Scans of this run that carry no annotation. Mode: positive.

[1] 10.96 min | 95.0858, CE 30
m=95.086 h=999, m=67.055 h=810, m=55.055 h=257, m=93.071 h=165

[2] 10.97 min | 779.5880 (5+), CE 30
m=518.234 h=999, m=1102.063 h=960, m=862.420 h=869, m=808.931 h=839, m=732.859 h=837, m=1077.565 h=757, m=1205.569 h=744, m=910.953 h=700, m=734.386 h=697, m=1077.901 h=681, m=996.524 h=672, m=665.290 h=668, m=1029.515 h=641, m=1101.577 h=629, m=1101.057 h=615, m=667.836 h=595, m=1014.517 h=582, m=960.504 h=571, m=808.407 h=524, m=1092.548 h=524, m=789.391 h=520, m=773.399 h=496, m=848.420 h=494, m=911.449 h=485, m=804.151 h=483, m=544.274 h=482, m=689.326 h=471, m=790.402 h=460, m=1206.562 h=424, m=923.175 h=422, m=664.330 h=422, m=729.372 h=414, m=1019.870 h=406, m=3033.352 h=406, m=3467.117 h=401, m=734.725 h=376

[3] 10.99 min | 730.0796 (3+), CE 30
m=185.165 h=999, m=213.159 h=924, m=169.133 h=455, m=529.282 h=353, m=430.207 h=327, m=1138.581 h=280, m=1025.515 h=261, m=197.128 h=230, m=316.163 h=212, m=211.145 h=204, m=1026.515 h=187, m=1139.600 h=163, m=833.932 h=150, m=262.121 h=138, m=911.467 h=131, m=834.443 h=129, m=501.285 h=123, m=214.164 h=120, m=1351.703 h=107, m=936.454 h=105, m=1666.882 h=104, m=1237.689 h=93, m=183.150 h=92, m=530.278 h=92, m=823.392 h=89, m=732.878 h=87, m=310.213 h=87, m=186.167 h=84, m=642.365 h=82, m=825.414 h=81, m=431.208 h=79, m=1667.841 h=79, m=710.395 h=77, m=1008.475 h=73, m=709.355 h=73, m=1352.703 h=72

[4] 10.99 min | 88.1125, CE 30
m=70.066 h=999, m=72.999 h=89, m=56.051 h=41, m=60.082 h=36

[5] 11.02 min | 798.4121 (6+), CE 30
m=816.421 h=999, m=745.381 h=871, m=632.311 h=799, m=944.524 h=556, m=817.422 h=362, m=1014.517 h=339, m=1072.583 h=306, m=1085.560 h=295, m=932.503 h=275, m=945.520 h=272, m=1216.601 h=250, m=633.306 h=231, m=1242.650 h=216, m=1014.026 h=214, m=1078.572 h=212, m=1185.651 h=202, m=1077.095 h=200, m=1073.584 h=199, m=746.384 h=196, m=1217.608 h=185, m=1078.068 h=183, m=1074.552 h=180, m=978.048 h=177, m=1428.764 h=165, m=1070.056 h=162, m=1145.574 h=161, m=1101.543 h=160, m=389.221 h=159, m=1085.255 h=159, m=933.503 h=158, m=903.438 h=157, m=1298.696 h=155, m=1002.518 h=147, m=1015.038 h=141, m=571.315 h=134, m=932.989 h=132

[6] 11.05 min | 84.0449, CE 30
m=84.045 h=999, m=56.051 h=197, m=55.055 h=174, m=71.956 h=6

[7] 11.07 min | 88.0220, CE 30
m=70.066 h=999, m=72.999 h=99, m=69.071 h=73, m=56.051 h=38

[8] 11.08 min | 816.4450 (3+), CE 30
m=185.165 h=999, m=213.159 h=770, m=169.133 h=492, m=529.282 h=359, m=430.208 h=299, m=316.163 h=261, m=197.128 h=258, m=1397.678 h=228, m=761.403 h=164, m=1284.607 h=164, m=211.142 h=161, m=501.285 h=141, m=1170.579 h=140, m=262.121 h=116, m=963.476 h=112, m=310.213 h=111, m=278.116 h=105, m=361.190 h=100, m=1398.670 h=98, m=214.163 h=94, m=890.445 h=93, m=642.350 h=91, m=326.246 h=90, m=825.436 h=90, m=512.255 h=88, m=733.386 h=88, m=352.226 h=86, m=2292.823 h=86, m=431.208 h=85, m=954.994 h=82, m=1435.601 h=80, m=1812.474 h=78, m=911.267 h=75, m=699.847 h=75, m=296.202 h=73, m=169.584 h=73

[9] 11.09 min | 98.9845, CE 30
m=98.984 h=999, m=83.086 h=12, m=55.055 h=11, m=70.066 h=7, m=71.050 h=7, m=92.083 h=6, m=72.045 h=5

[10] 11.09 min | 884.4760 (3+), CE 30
m=1154.115 h=999, m=1153.636 h=675, m=1140.113 h=568, m=247.131 h=530, m=1154.638 h=474, m=225.125 h=462, m=1139.611 h=384, m=201.122 h=344, m=1075.583 h=337, m=1466.845 h=305, m=1465.842 h=303, m=1075.073 h=281, m=693.721 h=274, m=1140.609 h=270, m=841.432 h=254, m=1155.122 h=254, m=243.134 h=250, m=1076.090 h=250, m=1040.059 h=247, m=1089.097 h=207, m=912.468 h=197, m=1085.052 h=195, m=1186.620 h=193, m=229.118 h=188, m=1149.113 h=186, m=1149.630 h=184, m=911.971 h=182, m=356.216 h=180, m=770.084 h=177, m=1089.609 h=175, m=1026.077 h=171, m=1261.177 h=161, m=1019.531 h=156, m=1148.596 h=150, m=215.102 h=148, m=855.923 h=147

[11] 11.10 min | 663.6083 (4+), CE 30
m=247.130 h=999, m=225.122 h=959, m=201.123 h=879, m=687.714 h=797, m=1154.115 h=743, m=687.370 h=727, m=243.134 h=710, m=693.704 h=629, m=693.376 h=582, m=769.759 h=541, m=911.968 h=518, m=229.118 h=495, m=1153.629 h=495, m=1140.625 h=474, m=1140.109 h=469, m=912.464 h=461, m=1139.605 h=459, m=694.052 h=455, m=769.411 h=412, m=627.346 h=407, m=841.422 h=405, m=1040.056 h=402, m=1075.093 h=373, m=688.040 h=368, m=1031.043 h=358, m=976.510 h=357, m=627.669 h=349, m=628.020 h=341, m=976.019 h=339, m=1075.585 h=325, m=215.103 h=322, m=684.050 h=312, m=187.108 h=310, m=726.749 h=301, m=1083.557 h=292, m=1030.545 h=290

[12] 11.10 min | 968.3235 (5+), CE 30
m=833.932 h=999, m=834.433 h=801, m=884.471 h=681, m=932.501 h=581, m=884.799 h=561, m=884.123 h=548, m=834.944 h=471, m=885.149 h=372, m=1025.508 h=353, m=933.011 h=344, m=932.004 h=334, m=878.464 h=330, m=1326.197 h=328, m=917.473 h=316, m=1666.868 h=310, m=835.436 h=264, m=1138.618 h=259, m=911.475 h=259, m=1325.712 h=251, m=1326.706 h=245, m=1375.737 h=235, m=1139.604 h=226, m=841.455 h=217, m=989.047 h=217, m=878.791 h=210, m=835.789 h=204, m=1376.221 h=201, m=879.137 h=200, m=1667.841 h=197, m=529.284 h=194, m=917.824 h=192, m=812.433 h=190, m=875.146 h=189, m=430.208 h=188, m=1376.754 h=184, m=842.127 h=176

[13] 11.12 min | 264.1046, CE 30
m=177.129 h=999, m=165.129 h=929, m=229.144 h=655, m=147.116 h=648, m=169.087 h=596, m=183.102 h=555, m=193.124 h=548, m=109.101 h=419, m=137.131 h=415, m=213.203 h=395, m=235.285 h=387, m=123.082 h=384, m=196.077 h=379, m=249.095 h=369, m=81.071 h=368

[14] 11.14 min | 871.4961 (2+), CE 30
m=266.151 h=999, m=1212.707 h=799, m=1030.576 h=759, m=1240.701 h=739, m=1002.581 h=604, m=1241.693 h=589, m=1031.582 h=554, m=1213.696 h=529, m=169.133 h=528, m=197.128 h=411, m=284.161 h=374, m=931.501 h=333, m=1003.577 h=326, m=365.221 h=231, m=502.297 h=221, m=1242.734 h=220, m=211.145 h=214, m=159.112 h=213, m=1408.845 h=212, m=903.515 h=208, m=187.108 h=203, m=1032.592 h=175, m=1214.712 h=172, m=267.155 h=171, m=1004.569 h=163, m=183.149 h=136, m=129.102 h=126, m=1409.848 h=118, m=466.254 h=113, m=1506.867 h=107, m=932.503 h=105, m=407.268 h=103, m=120.081 h=96, m=229.118 h=92, m=503.292 h=89, m=585.335 h=83

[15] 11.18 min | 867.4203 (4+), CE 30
m=244.093 h=999, m=245.076 h=918, m=856.423 h=694, m=1283.639 h=650, m=856.090 h=587, m=1283.120 h=573, m=1284.124 h=546, m=262.105 h=521, m=242.152 h=414, m=1226.609 h=361, m=1284.653 h=342, m=855.753 h=298, m=818.077 h=293, m=916.137 h=274, m=310.140 h=273, m=678.269 h=259, m=850.087 h=253, m=1226.115 h=250, m=817.753 h=243, m=850.416 h=232, m=1044.527 h=231, m=399.189 h=229, m=856.779 h=226, m=328.149 h=212, m=916.454 h=202, m=375.192 h=199, m=1227.623 h=190, m=949.420 h=186, m=1227.134 h=177, m=950.448 h=175, m=528.234 h=171, m=1275.140 h=165, m=1134.078 h=158, m=1274.622 h=155, m=1286.618 h=154, m=506.228 h=151

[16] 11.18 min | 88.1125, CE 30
m=70.066 h=999, m=72.999 h=101, m=56.051 h=47, m=60.082 h=40

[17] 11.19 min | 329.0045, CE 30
m=98.984 h=999, m=174.993 h=85, m=59.050 h=59, m=176.990 h=40, m=194.082 h=34

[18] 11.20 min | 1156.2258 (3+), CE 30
m=1283.649 h=999, m=244.093 h=924, m=245.076 h=882, m=1284.121 h=690, m=242.152 h=641, m=262.104 h=639, m=1283.139 h=583, m=678.283 h=478, m=506.227 h=413, m=1547.273 h=410, m=1226.599 h=400, m=1284.640 h=360, m=528.231 h=342, m=1227.127 h=293, m=1275.146 h=291, m=1547.735 h=267, m=399.188 h=265, m=310.142 h=253, m=375.190 h=244, m=328.149 h=244, m=856.442 h=239, m=1226.115 h=214, m=856.089 h=212, m=1548.255 h=199, m=1274.622 h=199, m=1546.754 h=195, m=1152.594 h=193, m=1447.697 h=181, m=949.448 h=178, m=1616.842 h=177, m=1133.571 h=176, m=903.412 h=168, m=263.105 h=165, m=1447.227 h=162, m=1274.147 h=154, m=1538.765 h=153

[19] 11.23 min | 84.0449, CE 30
m=84.045 h=999, m=56.050 h=170, m=55.055 h=140, m=71.952 h=9, m=56.965 h=7, m=53.040 h=6

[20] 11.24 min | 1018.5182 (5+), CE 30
m=935.424 h=999, m=1119.545 h=754, m=577.319 h=739, m=1048.504 h=717, m=1186.620 h=459, m=1120.542 h=420, m=936.424 h=383, m=1049.505 h=357, m=1186.271 h=318, m=1158.854 h=299, m=1193.863 h=296, m=1176.604 h=289, m=389.219 h=278, m=1186.930 h=277, m=1376.685 h=277, m=1218.616 h=259, m=1194.607 h=255, m=578.320 h=254, m=1166.600 h=251, m=1247.651 h=244, m=1176.336 h=241, m=1194.098 h=233, m=1166.071 h=223, m=1121.577 h=213, m=1158.330 h=205, m=878.421 h=205, m=1219.626 h=195, m=1219.141 h=193, m=1221.607 h=191, m=1176.871 h=185, m=1165.618 h=182, m=1185.961 h=179, m=1084.543 h=179, m=1375.688 h=175, m=1333.700 h=171, m=1394.709 h=169

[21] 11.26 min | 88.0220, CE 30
m=70.066 h=999, m=72.999 h=91, m=69.071 h=76, m=56.051 h=42

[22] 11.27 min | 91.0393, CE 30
m=72.082 h=999, m=59.031 h=465, m=73.047 h=297, m=77.042 h=253, m=58.034 h=57

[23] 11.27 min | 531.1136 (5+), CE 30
m=742.762 h=999, m=743.088 h=636, m=718.089 h=377, m=727.693 h=365, m=737.415 h=342, m=717.743 h=317, m=1340.006 h=313, m=2157.413 h=293, m=1806.998 h=290, m=628.108 h=272, m=892.490 h=263, m=786.120 h=263, m=737.073 h=254, m=749.391 h=233

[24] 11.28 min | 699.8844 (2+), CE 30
m=169.135 h=999, m=312.155 h=473, m=197.128 h=247, m=219.134 h=226, m=132.101 h=144, m=129.102 h=136, m=159.092 h=133, m=425.241 h=116, m=216.136 h=102, m=173.128 h=98, m=183.150 h=92, m=970.508 h=85, m=355.196 h=81, m=1202.627 h=77, m=313.156 h=76, m=630.323 h=66, m=170.136 h=66, m=242.112 h=65, m=130.065 h=62, m=397.245 h=60, m=201.125 h=60, m=211.145 h=58, m=956.508 h=57, m=756.406 h=50, m=327.204 h=49, m=155.082 h=49, m=127.087 h=48, m=429.270 h=47, m=640.363 h=47, m=298.174 h=45, m=534.273 h=45, m=974.518 h=44, m=759.394 h=44, m=729.391 h=44, m=612.317 h=44, m=1087.599 h=43

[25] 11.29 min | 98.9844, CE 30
m=98.984 h=999, m=83.086 h=19, m=71.050 h=12, m=70.066 h=10, m=55.055 h=8, m=58.030 h=6, m=81.071 h=6, m=72.955 h=6, m=61.982 h=6

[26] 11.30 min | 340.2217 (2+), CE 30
m=158.117 h=999, m=116.071 h=169, m=113.060 h=143, m=98.097 h=130, m=176.129 h=114, m=125.097 h=108, m=59.050 h=76, m=159.121 h=76, m=142.122 h=60, m=57.035 h=57, m=193.123 h=56, m=99.081 h=52, m=72.082 h=49, m=89.060 h=40, m=81.071 h=40, m=58.066 h=40, m=124.112 h=36, m=239.128 h=33, m=85.065 h=33, m=69.071 h=32

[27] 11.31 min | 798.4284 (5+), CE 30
m=837.441 h=999, m=812.939 h=959, m=1121.933 h=819, m=1122.610 h=801, m=1122.932 h=799, m=866.469 h=790, m=1017.865 h=773, m=1018.543 h=760, m=1050.573 h=742, m=416.213 h=715, m=709.623 h=699, m=988.841 h=691, m=865.962 h=680, m=807.754 h=631, m=1162.079 h=622, m=1122.254 h=622, m=1384.197 h=618, m=1384.734 h=613, m=787.921 h=601, m=1018.204 h=596, m=1045.585 h=594, m=1084.577 h=592, m=866.203 h=592, m=838.200 h=590, m=837.694 h=570, m=1205.093 h=569, m=807.427 h=568, m=659.822 h=543, m=1182.945 h=543, m=1149.630 h=531, m=709.875 h=531, m=1083.562 h=530, m=1163.094 h=530, m=913.488 h=525, m=1084.916 h=500, m=882.211 h=499

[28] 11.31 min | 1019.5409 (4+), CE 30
m=416.212 h=999, m=1260.667 h=698, m=1154.597 h=587, m=955.492 h=513, m=1083.594 h=475, m=955.833 h=473, m=988.836 h=465, m=1260.327 h=460, m=1083.254 h=427, m=988.518 h=410, m=1083.923 h=403, m=1116.250 h=376, m=1050.571 h=361, m=1051.210 h=357, m=1154.315 h=347, m=1293.341 h=347, m=1154.948 h=344, m=906.149 h=299, m=1050.893 h=299, m=913.524 h=294, m=970.261 h=282, m=1293.032 h=279, m=906.486 h=277, m=970.028 h=276, m=1115.933 h=276, m=812.433 h=275, m=327.164 h=273, m=530.255 h=271, m=956.171 h=267, m=970.520 h=263, m=1077.565 h=257, m=1149.630 h=249, m=1116.605 h=249, m=947.509 h=248, m=988.192 h=245, m=915.744 h=237

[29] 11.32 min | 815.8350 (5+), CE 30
m=955.499 h=999, m=988.515 h=881, m=807.426 h=861, m=416.212 h=835, m=837.440 h=784, m=812.938 h=727, m=955.829 h=655, m=865.962 h=623, m=709.874 h=622, m=812.433 h=615, m=813.203 h=584, m=956.171 h=579, m=1084.238 h=579, m=1050.573 h=555, m=862.468 h=524, m=1077.565 h=502, m=906.148 h=498, m=836.431 h=493, m=1007.534 h=492, m=787.920 h=491, m=1083.900 h=491, m=1084.577 h=489, m=734.895 h=481, m=836.752 h=473, m=866.227 h=470, m=812.675 h=469, m=911.501 h=469, m=915.981 h=465, m=1050.896 h=460, m=830.429 h=458, m=1083.595 h=457, m=837.188 h=450, m=1082.919 h=433, m=478.235 h=420, m=866.469 h=419, m=824.425 h=418

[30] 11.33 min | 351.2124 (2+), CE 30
m=544.312 h=999, m=158.117 h=956, m=116.071 h=474, m=98.097 h=327, m=545.311 h=237, m=351.213 h=222, m=72.082 h=186, m=70.141 h=159, m=113.060 h=129, m=88.076 h=90, m=423.235 h=88, m=87.045 h=83, m=239.089 h=83, m=320.195 h=81, m=159.121 h=66, m=174.114 h=52, m=100.076 h=50, m=123.080 h=40, m=83.049 h=39, m=58.066 h=36, m=463.838 h=35, m=603.785 h=35, m=525.528 h=35, m=309.169 h=33, m=59.050 h=33, m=85.065 h=32, m=105.238 h=31, m=97.959 h=31

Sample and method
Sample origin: Homo sapiens
Acquired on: Agilent 6545 QTOF
Preparation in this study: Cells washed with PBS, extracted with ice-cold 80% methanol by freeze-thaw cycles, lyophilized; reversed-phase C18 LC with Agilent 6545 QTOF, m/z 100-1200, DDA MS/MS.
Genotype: KDM2B knockdown (shKDM2B)
Material: breast cancer cells
Extract: 80% methanol
Strain: MDA-MB-231
Run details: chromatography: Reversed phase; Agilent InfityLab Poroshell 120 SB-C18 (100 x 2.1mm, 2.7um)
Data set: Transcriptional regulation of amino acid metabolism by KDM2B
